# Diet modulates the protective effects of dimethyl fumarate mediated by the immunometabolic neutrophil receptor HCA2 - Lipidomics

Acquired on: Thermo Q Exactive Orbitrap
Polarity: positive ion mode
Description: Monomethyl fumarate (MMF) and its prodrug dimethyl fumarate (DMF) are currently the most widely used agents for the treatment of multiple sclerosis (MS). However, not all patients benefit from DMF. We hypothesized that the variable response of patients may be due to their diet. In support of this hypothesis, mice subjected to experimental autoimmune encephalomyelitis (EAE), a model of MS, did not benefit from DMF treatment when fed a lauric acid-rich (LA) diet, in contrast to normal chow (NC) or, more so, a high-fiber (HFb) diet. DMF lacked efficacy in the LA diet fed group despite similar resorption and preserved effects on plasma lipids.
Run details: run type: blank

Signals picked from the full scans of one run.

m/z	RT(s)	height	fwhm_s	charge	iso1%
778.631	350	2.9e4	13	1	62
486.918	350	2.2e4	10	-	-
565.423	350	2.1e4	19	-	-
1128.732	350	2.1e4	7	-	-
310.235	350	2.1e4	13	-	-
533.454	350	2.1e4	10	-	-
517.343	352	2.0e5	7	1	32
419.315	352	1.5e5	8	1	29
1152.734	352	1.2e5	8	1	79
475.296	352	1.0e5	7	1	35
303.304	352	9.1e4	7	1	24
535.396	352	7.2e4	8	1	32
1168.729	352	7.1e4	7	1	78
553.407	352	5.1e4	8	1	22
1157.685	352	5.0e4	7	1	56
376.297	352	4.9e4	11	-	-
282.278	352	4.7e4	7	-	-
669.178	352	4.6e4	6	-	-
1173.681	352	4.4e4	8	1	78
465.216	352	3.7e4	6	-	-
907.444	352	3.7e4	6	-	-
497.278	352	3.6e4	7	-	-
377.302	352	3.5e4	14	-	-
429.294	352	3.4e4	8	-	-
465.448	352	3.3e4	8	-	-
434.900	352	3.0e4	14	-	-
683.193	352	2.9e4	6	-	-
535.354	352	2.6e4	7	-	-
541.203	352	2.6e4	8	-	-
461.919	352	2.5e4	10	-	-
805.153	352	2.4e4	7	-	-
381.373	352	2.4e4	23	-	-
489.188	352	2.4e4	8	-	-
1274.793	352	2.1e4	10	1	95
268.263	352	2.1e4	7	-	-
327.252	353	1.6e5	6	-	-
649.659	353	1.1e5	6	-	-
312.325	353	9.0e4	8	-	-
1231.761	353	8.4e4	7	-	-
1226.807	353	6.5e4	7	1	87
